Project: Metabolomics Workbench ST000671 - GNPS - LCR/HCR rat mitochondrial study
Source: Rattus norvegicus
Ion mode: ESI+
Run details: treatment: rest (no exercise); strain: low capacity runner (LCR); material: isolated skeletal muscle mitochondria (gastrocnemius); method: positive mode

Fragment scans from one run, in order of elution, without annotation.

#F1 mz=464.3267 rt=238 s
peak_mz I
464.3305 100.0
233.1895 11.6
277.2099 9.5
135.0817 5.0
57.0726 3.8
277.2329 3.6
103.0435 2.9
147.0782 2.6
77.0416 0.6

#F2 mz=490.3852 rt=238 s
peak_mz I
490.3847 100.0
100.1133 41.5
83.0874 7.0
473.3215 6.3
359.1956 5.5
473.3354 4.2
55.0586 2.9
89.0622 1.8

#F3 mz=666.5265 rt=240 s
peak_mz I
666.5261 100.0
649.4387 37.4
100.1147 12.4
537.3265 6.0
133.0894 4.8
278.2256 2.2

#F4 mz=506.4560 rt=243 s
peak_mz I
506.4583 100.0
100.1121 51.2
83.0855 5.4
446.3051 2.9

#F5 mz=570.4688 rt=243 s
peak_mz I
570.4736 100.0
441.3196 28.3
177.0874 24.3
427.3040 20.8
315.1763 14.3
553.4508 14.2
553.4246 9.5
100.1113 6.0
209.1165 5.8
133.0854 5.2
553.4684 4.7
133.0669 3.5
291.2327 3.4
57.0749 3.0
121.0665 2.2

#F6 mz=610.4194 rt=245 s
peak_mz I
610.4233 100.0
593.2749 44.0
355.0671 16.2
481.1582 11.3
575.3146 8.3
235.1203 7.9
165.0890 6.6
299.1820 6.0

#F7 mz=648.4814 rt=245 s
peak_mz I
648.4818 100.0
631.4659 25.4
519.3428 17.3
407.1966 8.4
631.4371 7.9
437.3327 5.2
369.2390 3.5
213.0927 3.4
325.2205 2.5
133.0877 2.5
519.3175 2.5
481.3502 2.0
233.1884 1.9
325.2128 1.1

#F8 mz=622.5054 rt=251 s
peak_mz I
622.5065 100.0
605.4069 42.7
605.4308 24.9
100.1133 10.8
279.2298 8.4
493.1520 8.4
165.0914 4.9
89.0606 3.6
605.2680 3.1

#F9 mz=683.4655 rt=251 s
peak_mz I
683.4653 100.0
666.3593 16.0
133.0793 5.6
642.2629 3.7
546.2582 3.4
87.0455 3.4
247.2069 3.0
219.1737 2.1
666.4518 1.2
165.0910 0.9
277.2205 0.8

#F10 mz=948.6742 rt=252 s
peak_mz I
948.6718 100.0
143.1557 3.3
144.1542 2.6
931.5052 1.1
930.5276 1.1

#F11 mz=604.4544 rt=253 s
peak_mz I
604.4557 100.0
587.4282 66.5
475.2883 21.4
325.2166 16.7
363.1771 15.2
177.1077 8.2
437.3421 8.1
213.0963 7.9
559.3770 7.3
475.3158 5.0
457.2104 4.9
542.2025 3.6

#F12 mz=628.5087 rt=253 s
peak_mz I
628.5120 100.0
611.4886 11.3
359.2175 11.1
471.3282 10.5
611.4549 5.7
177.1195 5.4
485.3334 4.5
499.3597 4.0
147.0630 2.5
119.0862 2.2
499.3792 1.7
177.0948 1.7
177.0844 1.4
165.0940 1.3
133.0922 1.2
133.0661 1.2
485.3536 1.1
291.2322 0.9
163.1187 0.7
133.0800 0.6
121.0724 0.6

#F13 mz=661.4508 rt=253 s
peak_mz I
661.4532 100.0
87.0414 5.4
277.2140 3.9
275.2417 2.6
233.1868 2.4
135.0795 1.8
121.0670 1.7
57.0769 0.6

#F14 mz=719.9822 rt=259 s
peak_mz I
719.9780 100.0
233.1884 4.6
221.1442 4.0
277.2135 3.7
133.0891 3.1
235.1189 2.0
261.2199 1.7
253.1464 1.7
249.1025 1.7
223.1514 1.6
209.1180 1.5
718.2349 1.4
576.4039 1.3
121.0609 1.2
447.7742 1.1
175.1016 1.1
135.1159 0.9
259.1982 0.9
103.0383 0.8
219.1189 0.7
603.4169 0.7
147.0710 0.6
165.0866 0.6
425.2076 0.6
409.2568 0.5

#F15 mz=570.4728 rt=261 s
peak_mz I
570.4688 100.0
277.2253 12.4
147.0963 3.7
121.0645 3.7
329.1893 3.6
457.0468 3.3
233.1843 3.1
329.1990 1.9
100.1103 1.8
100.1175 1.5
553.4683 1.2
441.3279 1.1
315.1821 0.9

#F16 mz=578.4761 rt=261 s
peak_mz I
578.4775 100.0
561.3933 55.8
100.1138 18.8
278.2119 16.4
133.0848 5.0
178.1171 3.9
177.1258 3.9
576.6760 3.5
233.1833 3.3
89.0615 2.6

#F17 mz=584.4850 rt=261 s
peak_mz I
584.4835 100.0
441.3262 45.2
427.3004 31.0
567.4471 22.9
455.3270 17.7
315.1797 14.8
567.4669 9.9
315.1946 8.9
133.0844 8.6
165.0911 6.4
121.0633 4.6

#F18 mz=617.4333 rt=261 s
peak_mz I
617.4268 100.0
277.2224 9.2
319.2658 6.9
57.0743 2.9
209.1134 0.8

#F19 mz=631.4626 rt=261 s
peak_mz I
631.4659 100.0
622.9431 28.4
89.0623 5.4
147.0782 2.8

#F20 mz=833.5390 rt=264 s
peak_mz I
833.5383 100.0
219.1750 16.1
742.4442 10.3
704.3977 9.8
163.1100 6.8
798.5189 6.7
686.3746 6.2
542.2921 5.3
362.1739 3.8
486.2198 3.1
630.3024 2.8
591.3672 2.8
816.5172 2.7
704.3728 2.5
808.5992 2.4
760.4411 2.3
648.3005 2.2
524.2820 1.9
133.0846 1.6
816.6159 1.6
816.4868 1.6
760.4675 1.6
524.2578 1.3
468.2143 1.2
380.1881 1.1
57.0762 0.9
808.5823 0.8
177.1109 0.8

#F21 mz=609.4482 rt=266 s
peak_mz I
609.4484 100.0
600.9483 26.1
592.4114 18.3
544.8734 14.6
549.2623 8.8
89.0602 8.3
265.1288 8.2
536.3509 5.8
265.1540 4.1

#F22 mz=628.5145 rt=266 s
peak_mz I
628.5110 100.0
485.3445 26.6
611.4869 17.9
359.2024 5.2
291.2281 4.8
611.4257 4.0
133.0861 2.1
177.1147 2.0
417.3741 1.6
611.4641 1.5
271.1470 1.4
209.1122 1.1

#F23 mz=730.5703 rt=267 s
peak_mz I
730.5811 100.0
601.4365 11.7
713.5526 10.1
573.4144 5.5
133.0872 5.1
713.4625 4.9
447.2582 3.9
589.4721 3.3
559.3767 2.9
587.4085 2.5
353.2289 1.5
713.5244 1.1
165.0973 1.0
573.3805 1.0
177.1266 0.8
392.2866 0.8
277.2139 0.7
59.0561 0.6
221.1322 0.6
89.0616 0.6

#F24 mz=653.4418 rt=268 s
peak_mz I
653.4454 100.0
447.1648 24.9
391.1068 4.6
401.2128 2.9
413.2635 2.4
249.1029 1.8
147.0198 1.8
165.0881 1.5
245.0934 1.4
211.0464 1.3
189.0419 1.2
117.0110 1.2

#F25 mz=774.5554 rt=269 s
peak_mz I
756.5579 100.0
184.0740 28.9
757.5651 20.7
102.1265 12.1
633.4962 6.1
633.5217 4.8
772.1260 4.3
437.3106 4.0

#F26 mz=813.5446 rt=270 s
peak_mz I
813.5463 100.0
795.5501 5.3
184.0781 4.9
147.0848 1.1

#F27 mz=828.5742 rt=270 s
peak_mz I
221.1459 100.0
769.4868 93.3
699.2972 88.9
184.0731 76.0
259.2083 30.1
327.2068 20.3

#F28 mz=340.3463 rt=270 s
peak_mz I
340.3503 100.0
305.3060 14.4
284.2880 5.6
322.3176 3.0
211.0968 2.3
95.0913 1.6
58.0773 0.6

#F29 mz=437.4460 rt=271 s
peak_mz I
437.4416 100.0
100.1139 84.3
392.3029 21.7
149.0255 8.9
256.9641 8.8

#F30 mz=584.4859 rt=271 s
peak_mz I
584.4871 100.0
441.3188 44.7
567.4705 15.1
315.1829 13.4
567.4495 10.1
291.2310 9.8
133.0815 6.2
165.0877 5.2
163.1173 4.4
221.1396 2.0
209.1152 1.9

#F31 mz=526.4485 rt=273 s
peak_mz I
526.4457 100.0
285.1696 14.5
397.2871 9.2
100.1138 4.8
165.0942 4.7
319.2297 3.3
209.1133 3.0
121.0642 2.9
225.1127 2.8
277.2124 2.7
385.2745 2.4
509.1966 2.1
133.0902 1.5
147.0983 1.2
103.0754 0.6

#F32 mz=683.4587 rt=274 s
peak_mz I
623.3145 100.0
683.4495 60.8
622.3157 19.9
567.2502 17.2
511.1861 10.8
510.1915 9.7
511.2109 5.3

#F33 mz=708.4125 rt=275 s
peak_mz I
708.4130 100.0
88.1138 19.4
691.4612 2.9
621.3070 1.2
88.0769 1.1

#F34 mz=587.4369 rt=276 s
peak_mz I
587.4336 100.0
578.9125 16.5
57.0733 15.6
285.9536 11.6

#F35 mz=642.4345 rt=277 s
peak_mz I
625.3211 100.0
625.4077 85.8
642.4391 25.6
505.3495 25.4
512.1913 20.5
119.0884 20.1
569.2424 15.1
385.2903 9.8
625.4517 9.8
511.1956 8.9
471.3364 8.5
487.3503 7.4
457.1286 7.2
513.1951 7.0
359.2139 5.3
339.1880 5.2
568.2731 4.0

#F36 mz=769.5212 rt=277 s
peak_mz I
769.5289 100.0
709.2252 11.5
725.3660 4.7
105.0259 1.8

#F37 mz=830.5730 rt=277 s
peak_mz I
830.5632 100.0
813.5519 10.0
813.5239 6.7
813.0525 5.0
210.1596 3.4
277.2155 2.9
813.4904 2.5
219.1786 1.7
184.0763 0.8

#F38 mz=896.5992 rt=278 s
peak_mz I
896.6071 100.0
177.1146 4.6
191.1068 3.6
89.0617 2.4

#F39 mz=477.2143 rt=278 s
peak_mz I
417.1572 100.0
335.1802 52.2
361.0977 27.5
279.1151 25.3
271.2110 12.9
223.0525 10.8
215.1404 8.9
305.0301 8.8
305.0467 4.6
193.0453 4.4

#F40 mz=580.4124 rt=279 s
peak_mz I
580.4134 100.0
165.0930 4.5

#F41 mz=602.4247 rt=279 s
peak_mz I
602.4267 100.0
333.2762 3.4
233.1875 2.4
165.0932 2.4
453.7603 2.3
57.0722 1.8
509.8142 1.8
277.2248 1.3
89.0611 1.0
113.1335 0.6

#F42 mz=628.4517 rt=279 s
peak_mz I
628.4583 100.0
593.4136 20.7
481.2888 18.5
369.1714 12.3
273.1927 8.2
593.4299 7.1
611.4904 5.7
405.2720 4.1
293.1308 3.0
273.1783 2.9
405.2516 2.3
271.1543 1.9
184.0734 1.6
603.4147 1.4
133.0856 1.3
57.0725 1.3

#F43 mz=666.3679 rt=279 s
peak_mz I
666.3685 100.0
621.3090 73.3
509.1808 11.7
565.2474 6.2
433.1565 3.0

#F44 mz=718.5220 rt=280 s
peak_mz I
718.5237 100.0
701.5026 10.0
184.0749 2.2
97.0757 0.5

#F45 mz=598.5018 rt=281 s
peak_mz I
598.4936 100.0
427.3109 61.0
315.1794 46.1
441.3385 12.6
121.0685 11.6
469.3509 6.5
165.0903 3.9

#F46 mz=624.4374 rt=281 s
peak_mz I
624.4398 100.0
512.1937 65.1
568.2550 52.0
511.1899 49.3
567.2469 24.0
456.1310 18.2
455.1287 13.9
338.1909 12.3
224.0561 12.2
280.1178 10.3
337.1832 8.9
336.1790 8.5
281.1232 8.3
510.1803 8.0
279.1135 7.7
273.2097 7.1
272.2075 6.9
223.0503 6.5
454.1264 6.4
335.1730 6.3
274.2149 6.2
121.0639 5.6
225.0616 5.3
435.1610 5.3
271.2065 4.5
277.2108 4.4
379.1022 4.1
399.0602 4.0

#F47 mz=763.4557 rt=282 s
peak_mz I
143.1539 100.0
763.4660 22.1
703.3146 15.4
703.2892 13.0
143.1150 7.0

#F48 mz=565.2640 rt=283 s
peak_mz I
509.1840 100.0
453.1221 26.5
223.0512 25.7
279.1139 14.2
271.2038 8.4
397.0574 6.9
335.1768 6.8
215.1413 4.0

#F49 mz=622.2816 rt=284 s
peak_mz I
510.1885 100.0
566.2510 74.8
509.1815 37.5
454.1259 29.1
223.0511 24.9
453.1209 21.8
565.2471 18.2
336.1801 17.3
279.1133 17.1
335.1783 13.2
280.1172 12.7
224.0544 11.6
272.2086 11.0
271.2045 9.0
434.1565 6.0
397.0600 5.2
433.1551 5.0
215.1421 4.8
398.0657 4.5

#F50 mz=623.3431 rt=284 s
peak_mz I
511.1896 100.0
567.2504 69.8
510.1860 50.6
455.1282 24.0
566.2521 18.4
454.1262 18.3
223.0518 16.2
336.1810 12.3
280.1180 11.7
224.0561 11.5
281.1191 9.0
279.1148 8.9
272.2076 8.8
337.1855 8.3
434.1570 7.6
271.2058 6.8
335.1756 6.7
509.1812 6.0
225.0573 5.9
435.1536 5.8
398.0635 5.7
399.0656 5.1
216.1471 5.0
273.2120 4.8
215.1443 4.5
453.1248 4.3

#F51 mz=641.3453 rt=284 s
peak_mz I
624.3179 100.0
641.3413 17.2
512.1912 17.1
568.2546 14.6
511.1880 12.2
623.3170 10.9
567.2551 6.3
